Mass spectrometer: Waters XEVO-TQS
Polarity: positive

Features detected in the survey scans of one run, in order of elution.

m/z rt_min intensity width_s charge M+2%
97.556 5.50 4.0e6 41 - -
129.622 5.50 3.7e6 27 - -
128.918 5.50 3.1e6 7 - -
279.074 5.51 5.2e6 57 - -
124.182 5.51 4.4e6 13 - -
193.884 5.51 4.2e6 29 - -
199.132 5.51 4.1e6 24 - -
166.041 5.51 4.0e6 8 - -
167.193 5.51 3.4e6 10 - -
144.024 5.51 2.9e6 9 - -
178.074 5.51 2.8e6 11 - -
145.176 5.53 5.5e6 37 - -
149.720 5.53 4.9e6 34 - -
141.911 5.53 4.1e6 13 - -
112.213 5.53 3.5e6 10 - -
172.634 5.53 3.5e6 9 - -
476.338 5.55 9.7e6 9 - -
475.634 5.55 9.2e6 11 - -
129.814 5.55 5.2e6 118 - -
199.772 5.55 4.3e6 52 - -
112.085 5.55 4.1e6 6 - -
149.784 5.55 4.0e6 6 - -
161.433 5.55 4.0e6 19 - -
111.701 5.55 3.8e6 7 - -
159.065 5.55 3.8e6 15 - -
141.527 5.55 3.7e6 18 - -
144.472 5.55 3.5e6 10 - -
124.694 5.55 3.5e6 6 - -
134.167 5.55 3.0e6 6 - -
173.018 5.55 3.0e6 10 - -
475.762 5.56 1.2e7 9 - -
475.698 5.56 1.2e7 9 - -
475.570 5.56 9.7e6 7 - -
476.402 5.56 8.3e6 10 - -
476.466 5.56 7.0e6 10 - -
475.506 5.56 6.3e6 8 - -
476.594 5.56 5.8e6 9 - -
150.040 5.56 4.9e6 80 - -
476.658 5.56 4.6e6 7 - -
130.006 5.56 4.4e6 50 - -
476.978 5.56 3.9e6 5 - -
173.274 5.56 3.3e6 8 - -
129.686 5.58 4.8e6 55 - -
126.038 5.58 3.8e6 12 - -
190.747 5.58 3.1e6 7 - -
116.053 5.58 2.6e6 7 - -
475.826 5.60 1.2e7 12 - -
56.080 5.60 4.9e6 42 - -
476.530 5.60 4.8e6 11 - -
477.170 5.60 4.5e6 4 - -
166.937 5.60 4.0e6 17 - -
141.847 5.60 3.8e6 15 - -
476.914 5.60 3.0e6 5 - -
172.890 5.61 3.7e6 7 - -
143.896 5.61 3.2e6 11 - -
193.948 5.63 4.7e6 31 - -
193.307 5.63 4.5e6 87 - -
193.564 5.63 4.3e6 17 - -
167.001 5.63 3.9e6 42 - -
143.703 5.63 3.8e6 11 - -
194.268 5.63 3.6e6 8 - -
190.875 5.63 3.5e6 5 - -
141.783 5.63 3.3e6 15 - -
177.050 5.63 3.2e6 11 - -
193.820 5.65 5.1e6 57 - -
130.198 5.65 4.7e6 72 - -
142.039 5.65 4.2e6 8 - -
184.283 5.65 4.1e6 14 - -
143.063 5.65 4.0e6 24 - -
173.146 5.65 3.6e6 20 - -
158.361 5.66 3.8e6 7 - -
184.347 5.66 2.5e6 8 - -
167.129 5.68 4.4e6 25 - -
112.021 5.68 3.9e6 14 - -
198.748 5.68 3.6e6 6 - -
282.979 5.68 3.6e6 10 - -
112.213 5.68 3.5e6 6 - -
199.068 5.68 3.2e6 12 - -
198.876 5.68 3.2e6 12 - -
124.630 5.68 3.0e6 9 - -
117.845 5.70 4.5e6 37 - -
158.553 5.70 4.5e6 24 - -
74.130 5.70 3.5e6 8 - -
182.107 5.70 3.1e6 9 - -
404.716 5.70 2.5e6 7 - -
300.964 5.71 4.7e6 6 - -
283.107 5.71 4.0e6 12 - -
199.644 5.71 3.9e6 34 - -
282.787 5.71 3.8e6 10 - -
199.196 5.71 3.8e6 11 - -
55.760 5.71 3.1e6 4 - -
180.378 5.73 1.0e7 222 - -
123.734 5.73 4.7e6 52 - -
164.313 5.73 4.6e6 20 - -
560.249 5.73 4.4e6 4 - -
198.812 5.73 4.2e6 20 - -
559.737 5.73 3.6e6 7 - -
73.938 5.73 2.7e6 7 - -
200.092 5.75 4.7e6 26 - -
559.865 5.75 4.1e6 7 - -
157.401 5.75 3.8e6 31 - -
219.038 5.75 3.5e6 10 - -
176.922 5.75 3.4e6 14 - -
404.972 5.75 3.3e6 6 - -
170.906 5.75 2.8e6 7 - -
559.993 5.76 4.5e6 5 - -
560.057 5.76 4.4e6 6 - -
559.801 5.76 4.1e6 5 - -
118.101 5.76 3.6e6 21 - -
301.028 5.76 3.4e6 8 - -
559.609 5.76 3.1e6 6 - -
117.717 5.78 4.1e6 36 - -
96.980 5.78 3.8e6 29 - -
124.886 5.78 3.7e6 14 - -
178.842 5.78 3.6e6 21 - -
159.001 5.78 3.5e6 13 - -
300.772 5.78 3.4e6 14 - -
218.910 5.78 3.3e6 11 - -
141.015 5.78 3.1e6 6 - -
218.974 5.78 3.0e6 8 - -
519.606 5.80 1.1e7 7 - -
520.438 5.80 9.4e6 6 - -
519.542 5.80 9.2e6 6 - -
520.502 5.80 8.9e6 8 - -
521.142 5.80 6.0e6 7 - -
520.822 5.80 5.3e6 4 - -
520.758 5.80 5.1e6 5 - -
521.078 5.80 5.0e6 7 - -
521.014 5.80 4.7e6 4 - -
520.886 5.80 4.6e6 4 - -
520.694 5.80 4.2e6 4 - -
86.483 5.80 4.0e6 7 - -
117.909 5.80 3.6e6 9 - -
199.516 5.80 3.1e6 19 - -
520.566 5.81 6.4e6 6 - -
162.073 5.81 6.2e6 249 - -
520.630 5.81 5.7e6 5 - -
520.950 5.81 5.0e6 6 - -
521.206 5.81 4.8e6 5 - -
142.871 5.81 3.8e6 11 - -
98.644 5.81 3.7e6 9 - -
158.233 5.81 3.4e6 15 - -
124.182 5.81 3.2e6 8 - -
446.384 5.81 3.2e6 5 - -
198.684 5.81 3.2e6 10 - -
165.913 5.83 5.1e6 21 - -
445.744 5.83 4.2e6 6 - -
150.232 5.83 3.8e6 10 - -
98.196 5.83 3.7e6 6 - -
445.680 5.83 3.6e6 8 - -
157.209 5.83 3.6e6 18 - -
165.721 5.83 3.5e6 10 - -
191.067 5.83 3.5e6 21 - -
279.202 5.83 3.5e6 26 - -
165.593 5.83 3.2e6 13 - -
445.616 5.83 2.8e6 5 - -
144.536 5.85 5.3e6 42 - -
446.128 5.85 4.7e6 6 - -
445.872 5.85 4.1e6 6 - -
123.862 5.85 4.0e6 15 - -
142.167 5.85 3.5e6 16 - -
446.256 5.85 3.5e6 5 - -
111.637 5.85 3.4e6 14 - -
143.127 5.85 3.4e6 23 - -
446.192 5.85 3.3e6 7 - -
158.425 5.85 3.1e6 10 - -
178.906 5.85 2.9e6 13 - -
194.076 5.86 4.2e6 43 - -
160.985 5.86 3.9e6 8 - -
194.204 5.86 3.9e6 13 - -
157.337 5.86 3.8e6 12 - -
445.808 5.86 3.7e6 8 - -
445.936 5.86 3.6e6 7 - -
141.591 5.86 3.5e6 28 - -
153.112 5.86 3.5e6 8 - -
172.698 5.86 3.3e6 7 - -
129.622 5.86 3.3e6 9 - -
123.926 5.88 5.6e6 152 - -
98.068 5.88 5.2e6 19 - -
158.681 5.88 3.8e6 24 - -
178.138 5.88 3.4e6 9 - -
227.422 5.88 3.0e6 9 - -
184.219 5.90 4.7e6 65 - -
55.952 5.90 4.2e6 14 - -
97.172 5.90 3.5e6 9 - -
142.935 5.90 3.4e6 27 - -
182.683 5.90 2.9e6 9 - -
112.021 5.91 3.3e6 5 - -
164.313 5.93 4.5e6 10 - -
219.102 5.93 3.8e6 6 - -
142.807 5.93 3.7e6 31 - -
55.824 5.93 3.6e6 31 - -
604.220 5.95 7.8e6 4 - -
603.964 5.95 5.9e6 6 - -
159.065 5.95 4.9e6 40 - -
111.381 5.95 4.3e6 7 - -
116.565 5.95 4.2e6 8 - -
84.819 5.95 3.9e6 19 - -
158.553 5.95 3.4e6 15 - -
166.617 5.95 3.1e6 18 - -
177.882 5.95 2.8e6 17 - -
604.156 5.97 7.1e6 5 - -
604.092 5.97 6.7e6 6 - -
603.900 5.97 5.7e6 5 - -
603.644 5.97 5.6e6 4 - -
603.772 5.97 5.6e6 7 - -
604.284 5.97 5.5e6 6 - -
604.028 5.97 5.2e6 6 - -
603.836 5.97 5.0e6 5 - -
603.708 5.97 4.9e6 5 - -
149.592 5.97 4.5e6 27 - -
98.708 5.97 4.2e6 15 - -
198.876 5.97 4.1e6 29 - -
158.169 5.97 3.7e6 22 - -
163.289 5.97 3.5e6 16 - -
129.686 5.97 3.5e6 11 - -
128.342 5.97 3.4e6 34 - -
130.198 5.97 3.4e6 6 - -
167.193 5.97 3.2e6 6 - -
172.634 5.97 3.0e6 10 - -
182.043 5.97 2.8e6 7 - -
150.168 5.98 5.6e6 73 - -
158.873 5.98 5.0e6 54 - -
279.138 5.98 4.6e6 31 - -
141.783 5.98 4.3e6 7 - -
141.847 5.98 4.0e6 5 - -
141.719 5.98 3.7e6 11 - -
140.951 5.98 3.6e6 21 - -
84.755 5.98 3.3e6 7 - -
123.606 5.98 3.2e6 15 - -
564.665 6.00 6.9e6 4 - -
563.513 6.00 6.1e6 5 - -
565.049 6.00 5.3e6 5 - -
565.177 6.00 5.1e6 4 - -
564.793 6.00 5.0e6 5 - -
149.528 6.00 4.5e6 22 - -
166.553 6.00 3.8e6 6 - -
564.345 6.02 1.2e7 7 - -
564.409 6.02 1.1e7 6 - -
563.577 6.02 1.0e7 5 - -
564.473 6.02 9.0e6 6 - -
564.537 6.02 8.6e6 6 - -
564.601 6.02 6.2e6 5 - -
564.857 6.02 5.7e6 5 - -
565.113 6.02 5.2e6 4 - -
564.921 6.02 5.0e6 5 - -
158.617 6.02 4.8e6 31 - -
97.684 6.02 4.5e6 10 - -
98.772 6.02 4.5e6 13 - -
199.900 6.02 4.5e6 55 - -
565.241 6.02 4.2e6 4 - -
95.380 6.02 4.2e6 40 - -
563.705 6.03 1.2e7 7 - -
165.849 6.03 4.5e6 45 - -
142.871 6.03 4.0e6 14 - -
200.028 6.03 3.9e6 30 - -
166.041 6.03 3.5e6 26 - -
144.344 6.03 2.9e6 9 - -
141.015 6.03 2.9e6 8 - -
489.587 6.05 4.4e6 7 - -
123.862 6.05 4.2e6 32 - -
56.144 6.05 3.8e6 14 - -
241.887 6.05 3.6e6 9 - -
127.510 6.07 5.5e6 6 - -
173.146 6.07 5.4e6 28 - -
97.044 6.07 4.2e6 17 - -
96.916 6.07 4.2e6 14 - -
97.108 6.07 4.0e6 32 - -
111.957 6.07 3.9e6 9 - -
117.141 6.07 3.9e6 18 - -
166.169 6.07 3.5e6 26 - -
194.204 6.07 3.4e6 8 - -
193.307 6.07 3.3e6 12 - -
490.099 6.08 8.6e6 6 - -
490.227 6.08 8.0e6 6 - -
490.163 6.08 7.7e6 6 - -
490.355 6.08 6.7e6 4 - -
489.715 6.08 6.6e6 6 - -
489.907 6.08 6.6e6 6 - -
490.291 6.08 6.5e6 5 - -
489.843 6.08 6.4e6 7 - -
489.779 6.08 6.0e6 6 - -
489.651 6.08 5.8e6 5 - -
98.196 6.08 3.4e6 9 - -
282.851 6.08 3.2e6 5 - -
84.947 6.08 3.2e6 6 - -
219.166 6.08 3.0e6 10 - -
489.971 6.10 6.1e6 5 - -
490.035 6.10 5.4e6 7 - -
143.063 6.10 4.5e6 11 - -
148.184 6.10 3.1e6 10 - -
172.698 6.10 3.1e6 7 - -
55.824 6.10 2.8e6 5 - -
117.781 6.12 4.3e6 23 - -
161.433 6.12 4.3e6 27 - -
193.948 6.12 3.9e6 14 - -
301.028 6.12 3.6e6 9 - -
133.655 6.12 3.2e6 11 - -
124.950 6.12 3.0e6 9 - -
115.797 6.12 2.8e6 10 - -
112.085 6.13 3.5e6 10 - -
165.721 6.13 3.3e6 10 - -
173.338 6.13 3.3e6 5 - -
193.691 6.13 3.1e6 8 - -
647.680 6.15 6.5e6 6 - -
647.744 6.15 6.2e6 5 - -
647.808 6.15 6.0e6 4 - -
648.256 6.15 5.4e6 4 - -
165.401 6.15 4.1e6 27 - -
648.064 6.17 9.1e6 4 - -
648.128 6.17 8.1e6 5 - -
648.000 6.17 7.5e6 6 - -
648.192 6.17 6.4e6 5 - -
647.936 6.17 6.3e6 5 - -
647.872 6.17 6.2e6 5 - -
97.620 6.17 4.4e6 24 - -
159.001 6.17 4.1e6 34 - -
121.366 6.17 4.0e6 18 - -
278.498 6.17 3.5e6 30 - -
144.152 6.17 3.5e6 11 - -
184.283 6.17 3.4e6 6 - -
183.451 6.17 3.3e6 12 - -
141.975 6.18 5.3e6 13 - -
99.028 6.18 4.3e6 34 - -
191.131 6.18 3.7e6 15 - -
177.946 6.18 2.9e6 9 - -
608.573 6.20 7.7e6 5 - -
608.957 6.20 6.4e6 4 - -
609.021 6.20 6.0e6 4 - -
608.829 6.20 5.7e6 4 - -
608.893 6.20 5.7e6 4 - -
609.149 6.20 5.0e6 4 - -
165.913 6.20 5.0e6 10 - -
166.105 6.20 4.8e6 31 - -
149.720 6.20 4.5e6 35 - -
191.003 6.20 4.0e6 19 - -
283.043 6.20 3.8e6 14 - -
183.515 6.20 3.7e6 15 - -
301.092 6.20 3.7e6 7 - -
142.999 6.20 3.5e6 29 - -
117.909 6.20 3.3e6 15 - -
607.677 6.22 1.2e7 6 - -
608.445 6.22 9.7e6 7 - -
608.509 6.22 9.0e6 5 - -
181.275 6.22 8.6e6 183 - -
608.701 6.22 7.2e6 5 - -
607.549 6.22 7.2e6 4 - -
608.765 6.22 6.4e6 4 - -
608.637 6.22 6.0e6 5 - -
609.085 6.22 5.5e6 5 - -
117.653 6.22 4.7e6 11 - -
165.977 6.22 4.1e6 15 - -
98.772 6.22 4.0e6 12 - -
141.911 6.22 4.0e6 19 - -
129.878 6.22 4.0e6 17 - -
167.129 6.22 3.6e6 15 - -
55.632 6.22 3.4e6 4 - -
166.553 6.22 3.3e6 8 - -
118.165 6.22 3.2e6 10 - -
96.660 6.22 2.7e6 8 - -
144.408 6.23 3.9e6 8 - -
199.132 6.23 3.3e6 7 - -
130.006 6.23 3.3e6 6 - -
147.608 6.23 3.3e6 9 - -
198.748 6.25 4.5e6 9 - -
127.510 6.25 4.4e6 8 - -
193.755 6.25 4.4e6 26 - -
172.954 6.27 4.0e6 52 - -
181.851 6.27 3.7e6 11 - -
164.505 6.28 1.2e7 283 - -
533.815 6.28 9.9e6 5 - -
534.007 6.28 9.1e6 6 - -
534.071 6.28 8.8e6 6 - -
533.879 6.28 8.7e6 6 - -
533.623 6.28 7.0e6 5 - -
533.559 6.28 5.2e6 4 - -
130.134 6.28 4.4e6 12 - -
97.044 6.28 4.2e6 16 - -
199.196 6.28 3.2e6 10 - -
199.004 6.28 3.0e6 7 - -
534.263 6.30 8.2e6 6 - -
534.135 6.30 8.1e6 6 - -
534.199 6.30 7.8e6 8 - -
533.687 6.30 7.5e6 7 - -
533.751 6.30 7.4e6 6 - -
534.327 6.30 7.2e6 5 - -
149.784 6.30 6.3e6 17 - -
534.391 6.30 5.5e6 4 - -
165.529 6.30 4.5e6 30 - -
145.176 6.30 4.5e6 16 - -
158.681 6.30 4.0e6 25 - -
158.553 6.30 3.8e6 7 - -
141.783 6.30 3.8e6 13 - -
164.313 6.30 3.6e6 13 - -
534.583 6.30 3.5e6 4 - -
117.973 6.30 3.2e6 12 - -
124.118 6.30 3.1e6 8 - -
190.683 6.30 3.0e6 7 - -
533.943 6.32 7.2e6 7 - -
163.417 6.32 4.2e6 23 - -
